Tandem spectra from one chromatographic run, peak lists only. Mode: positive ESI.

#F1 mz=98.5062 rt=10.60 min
77.9849 13
86.9976 31
90.9419 12
95.0100 12
96.0030 100

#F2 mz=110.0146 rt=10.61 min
77.9901 16
85.9975 3
86.9972 100
87.9987 3
90.9492 3
95.0143 3
96.0032 80
97.0028 7
98.0072 9
99.0058 9
99.9409 8
104.0052 3
105.0057 4
106.0122 3

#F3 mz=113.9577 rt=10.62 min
79.0506 7
90.9181 8
90.9416 100
99.0230 6
100.9344 6
107.9460 6
108.9543 20
113.9574 96

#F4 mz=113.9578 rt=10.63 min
74.9345 5
79.0069 10
89.9957 8
90.9403 100
91.9786 5
96.0720 6
97.0564 11
100.9372 13
108.9417 8
108.9549 7
113.9585 55

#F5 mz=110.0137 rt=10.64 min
77.9886 5
86.0002 5
86.9965 100
87.9976 5
95.0034 4
96.0038 76
96.1142 3
97.0039 6
98.0032 4
99.0070 4
102.9461 4
104.0101 5
108.0120 5
110.0157 4

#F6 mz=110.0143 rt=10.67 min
77.9911 6
85.9994 3
86.9970 100
88.0107 5
95.0039 8
96.0025 88
97.0018 5
98.0104 3
99.0088 19
100.0086 3
105.0081 25

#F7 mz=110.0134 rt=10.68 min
86.0013 13
86.9969 86
90.9411 3
95.0018 4
96.0028 100
96.9997 8
98.0047 6
99.0051 8
99.9374 3
105.0084 22
106.0085 4
107.0114 5
110.0134 3

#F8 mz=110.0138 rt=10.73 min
77.9928 5
86.9971 100
95.0055 10
96.0028 38
99.0063 4
100.9343 4
103.9903 5
105.0083 13
110.0106 6

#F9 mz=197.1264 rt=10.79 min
92.9454 5
98.0543 7
109.0218 3
124.1077 4
126.0793 7
128.9466 5
137.0596 3
154.0689 7
161.9794 3
168.9124 3
169.1286 24
174.9721 4
182.0871 4
197.1273 100

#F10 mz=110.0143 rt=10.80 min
82.9879 5
85.9991 4
86.9977 100
90.9396 6
95.9894 12
96.0037 68
98.0052 8
99.0121 12
99.9394 3

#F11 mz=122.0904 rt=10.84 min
100.9943 9
103.0772 4
105.0653 100
106.0693 17
110.0302 7
112.9623 7
122.0900 15

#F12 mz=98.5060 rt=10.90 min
77.9949 5
86.9963 28
96.0021 100

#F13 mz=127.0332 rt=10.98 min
81.0265 16
82.0542 10
84.9490 15
87.9507 8
98.0167 8
102.9633 11
109.0227 14
115.0236 13
116.0304 10
127.0331 100

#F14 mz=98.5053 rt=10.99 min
86.9970 100
88.0130 14
88.8794 8
89.9331 9
95.0018 14
95.0224 12
95.0462 6
96.0015 53
97.0000 5

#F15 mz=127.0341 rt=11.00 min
81.0252 11
84.9523 40
99.0381 7
108.0415 7
109.0266 26
110.0221 9
111.0733 8
113.0213 14
127.0332 100

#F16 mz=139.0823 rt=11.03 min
106.0223 9
109.0732 16
121.0721 7
121.9689 11
123.9607 10
131.9635 15
134.9921 14
139.0807 100

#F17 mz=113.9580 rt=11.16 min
84.0757 12
89.9605 11
90.9398 100
96.0745 15
100.9374 16
102.9799 17
108.9531 9
113.9584 78

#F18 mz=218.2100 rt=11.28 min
88.0737 7
105.0264 6
128.0432 9
133.1015 10
145.0354 10
156.1013 9
169.9444 9
175.9519 13
177.0175 8
179.0805 11
183.1515 10
186.0522 8
193.9590 7
218.2119 100

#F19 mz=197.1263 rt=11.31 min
98.0530 20
100.0719 4
114.0427 4
124.0927 3
124.1100 12
141.1334 3
148.0850 4
154.0626 4
169.1317 4
170.9980 3
174.9711 3
193.9836 3
197.1267 100

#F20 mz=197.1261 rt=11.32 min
91.0499 8
98.0533 6
100.0688 6
124.1074 11
125.0637 4
125.9568 6
131.9703 5
140.9489 6
152.9467 5
154.0696 24
156.9213 6
169.1294 24
197.1271 100

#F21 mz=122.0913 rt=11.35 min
88.0191 4
90.9453 2
100.9500 4
103.0540 3
105.0424 8
105.0641 100
113.9607 4
119.0136 4
122.0903 21

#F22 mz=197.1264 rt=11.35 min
98.0526 15
110.0632 4
111.0400 8
115.9488 7
124.1047 8
133.9684 5
141.1355 5
145.0469 6
154.0698 15
155.0690 6
165.9881 10
169.1326 21
176.0062 6
197.1274 100

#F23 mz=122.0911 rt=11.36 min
79.0449 8
88.0166 4
105.0645 100
106.0673 8
122.0904 20

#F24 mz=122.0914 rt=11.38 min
79.0474 13
97.9885 4
105.0625 100
122.0887 27

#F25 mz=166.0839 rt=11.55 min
83.0532 8
84.9507 12
111.1129 5
112.9869 9
120.0754 100
124.0865 8
139.0376 7
139.1225 8
141.9674 8
143.9926 9
149.0544 9
166.0844 12

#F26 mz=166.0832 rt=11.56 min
86.0478 6
95.0747 9
119.8836 9
120.0749 100
120.1315 5
121.9571 4
124.0807 9
143.9930 10
151.0918 7
162.0159 10

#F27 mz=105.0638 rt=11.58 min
79.0436 11
103.0478 20
105.0635 100

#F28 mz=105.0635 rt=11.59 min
102.0217 10
105.0633 100

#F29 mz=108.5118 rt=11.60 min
85.9988 19
86.9968 52
96.0044 100
105.0088 21

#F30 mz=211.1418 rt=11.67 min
86.0891 10
98.0529 5
114.0834 6
125.9819 5
138.0948 4
154.0681 4
155.0764 6
155.1484 4
167.1531 9
183.1440 10
209.2083 4
211.1416 100

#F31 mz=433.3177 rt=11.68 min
83.0772 19
84.0752 20
85.0750 12
95.0790 19
97.0842 17
140.0784 12
202.1513 12
258.1219 12
271.2142 12
283.0812 12
299.2599 17
301.1140 100
341.3054 21
342.2950 13

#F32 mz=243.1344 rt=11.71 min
86.0930 12
97.1022 10
120.0755 16
153.0573 10
165.1619 7
181.0924 6
217.1243 7
219.1301 10
226.2141 9
243.1310 100

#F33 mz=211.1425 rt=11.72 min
86.0886 22
98.0507 11
99.0498 6
105.0315 7
113.0618 5
114.0790 8
138.1204 6
154.0782 4
183.1403 6
192.0966 5
209.1416 2
211.1400 100

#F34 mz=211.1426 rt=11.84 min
86.0892 8
87.0828 10
111.0408 12
154.0688 9
168.1378 6
177.0970 7
183.1430 18
211.1416 100

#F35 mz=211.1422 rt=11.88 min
86.0905 8
98.0526 12
127.0834 3
138.1213 6
158.0309 5
183.1429 13
199.0743 4
211.1408 100

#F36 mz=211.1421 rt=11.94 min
86.0882 19
110.0543 9
111.1053 8
138.1251 16
154.0706 10
183.1475 31
184.1480 10
211.1411 100

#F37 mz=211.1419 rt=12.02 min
86.0877 24
98.0535 4
154.0692 14
155.0761 5
183.1456 6
211.1435 100

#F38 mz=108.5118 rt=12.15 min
77.9920 5
84.9997 21
85.9959 14
86.9975 100
96.0029 70
97.0034 21
98.0083 10
105.0014 12
106.0122 18

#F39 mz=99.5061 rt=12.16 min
78.9892 9
86.9968 100
87.0184 4
87.9960 31
88.9932 13
90.9425 6
92.9410 7
96.0029 89
97.0034 47
97.0201 12
98.0022 7

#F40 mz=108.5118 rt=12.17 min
86.9963 56
94.0049 6
95.0035 12
96.0031 100
97.0052 6
105.0079 6
106.0087 6

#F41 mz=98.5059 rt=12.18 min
83.0784 8
86.9980 100
87.9970 24
96.0034 60

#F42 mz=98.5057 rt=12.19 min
77.9917 6
79.9298 7
85.9978 8
86.9971 100
89.9321 6
93.9494 9
96.0021 84
97.0025 18

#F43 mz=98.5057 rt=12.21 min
77.9917 7
86.9974 100
87.9953 8
90.0049 9
90.9402 5
94.9440 6
95.0050 6
96.0013 62
96.0263 5
97.0021 48

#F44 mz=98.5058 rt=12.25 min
77.9951 5
86.0012 6
86.9976 95
87.0402 5
87.9981 17
89.9303 2
90.0047 8
90.9418 9
95.0124 5
96.0022 100
97.0032 8

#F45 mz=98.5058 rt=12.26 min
77.9912 4
85.9990 4
86.9973 62
87.0393 3
87.9969 7
88.0140 3
90.0011 3
90.9413 9
95.0064 11
96.0030 100
97.0038 20

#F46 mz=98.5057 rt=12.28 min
78.9921 4
82.9900 3
85.9994 6
86.9968 100
87.0877 2
87.9977 10
88.0207 4
88.9970 2
90.9402 5
95.0055 3
96.0027 76
97.0020 17

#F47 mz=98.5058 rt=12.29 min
77.9902 13
85.9991 3
86.9971 100
88.0162 10
95.0042 12
96.0020 71
97.0041 7

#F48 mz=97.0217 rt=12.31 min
77.9900 21
85.9990 24
86.9970 100
88.9431 5
95.0067 7

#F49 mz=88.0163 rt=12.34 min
76.9945 100
85.9996 86
86.5005 83

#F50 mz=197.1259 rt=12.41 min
115.9526 14
121.9689 8
124.1082 8
125.1110 7
141.1322 10
151.9748 13
154.0696 20
154.0897 7
169.1334 23
170.1358 7
171.0038 9
192.9513 10
195.1188 7
197.1244 100

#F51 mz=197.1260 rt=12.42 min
76.9195 8
98.0544 9
133.9653 11
154.0728 17
157.9635 6
165.0542 14
169.1293 10
170.0048 6
176.9345 6
179.9615 8
184.9445 7
193.0049 6
193.0900 6
197.1238 100

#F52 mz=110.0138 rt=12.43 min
77.9903 6
82.9896 3
85.9952 6
86.9970 94
88.0001 3
95.0038 6
96.0038 100
96.0724 3
97.0035 3
97.0215 3
99.0062 9
105.0100 10
106.0074 6
110.0120 7

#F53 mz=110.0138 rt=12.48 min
77.9917 7
86.9975 100
87.9958 4
88.0158 8
95.0071 8
96.0023 92
97.0040 8
98.0055 10
99.0070 8
99.9404 7
100.0014 4
105.0074 4
106.0089 5
110.0128 9

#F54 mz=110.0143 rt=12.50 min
77.9918 13
85.9981 9
86.9973 100
87.9988 6
90.9416 3
91.0225 6
95.0045 7
96.0033 85
96.0817 3
97.0041 5
98.0101 5
99.9424 7
105.0078 10
106.0074 10

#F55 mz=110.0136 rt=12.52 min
82.9892 8
85.9992 12
86.9970 99
88.0171 7
88.9431 4
90.9411 4
95.0043 6
96.0030 100
97.0013 16
98.0006 7
99.9415 9
104.9871 2
105.0093 5

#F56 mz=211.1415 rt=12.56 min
86.0893 16
98.0544 4
121.9683 2
125.0622 3
132.8870 2
138.1265 4
154.0592 2
162.9886 3
164.0138 3
175.1147 2
182.1238 2
183.1465 11
194.1333 5
211.1409 100

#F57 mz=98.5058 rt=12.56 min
86.9988 58
95.0073 12
96.0027 100

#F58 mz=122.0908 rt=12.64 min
76.9984 9
90.9421 6
98.9840 10
105.0635 100
113.9614 16
115.9389 7
122.0901 50

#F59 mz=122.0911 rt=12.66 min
88.0144 10
105.0632 100
105.9230 4
106.0708 13
107.0196 8
108.9524 6
122.0939 51

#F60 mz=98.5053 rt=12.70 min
77.9934 28
86.9973 100
90.9393 12
95.0051 21
96.0020 63

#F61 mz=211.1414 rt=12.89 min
84.0651 3
86.0889 13
114.0849 7
131.0474 5
138.1232 7
152.9237 5
153.0205 4
160.0712 4
169.1024 4
174.0404 4
183.1452 11
185.1076 5
207.1253 4
211.1412 100

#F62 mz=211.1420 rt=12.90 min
86.0888 19
98.0500 5
114.0859 5
118.0581 4
127.0818 6
138.1253 3
154.0676 5
156.0436 3
165.0077 3
169.9897 3
183.1448 12
194.9654 4
209.0344 4
211.1422 100

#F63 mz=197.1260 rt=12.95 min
83.0526 5
100.0712 7
110.0680 4
123.0384 6
125.9612 4
127.0818 5
148.9812 4
153.0827 4
154.0724 6
154.0915 4
155.0748 6
156.0671 6
169.1277 13
197.1265 100

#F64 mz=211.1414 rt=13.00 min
84.9508 4
86.0883 13
98.0531 10
110.0772 4
111.0959 4
114.0861 10
126.0796 4
138.1247 5
143.9952 4
149.9317 3
154.0720 16
155.0770 4
166.1219 4
211.1419 100

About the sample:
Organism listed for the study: Homo sapiens
Mass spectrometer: maXis
Run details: extract: SPE, 100% methanol elution; method: C18 reverse phase, positive ESI, maXis Impact HD; material: culture supernatant; setting: aerobic; medium: tryptic soy broth; strain: Staphylococcus epidermidis E13A
Project: HMP cultures full set
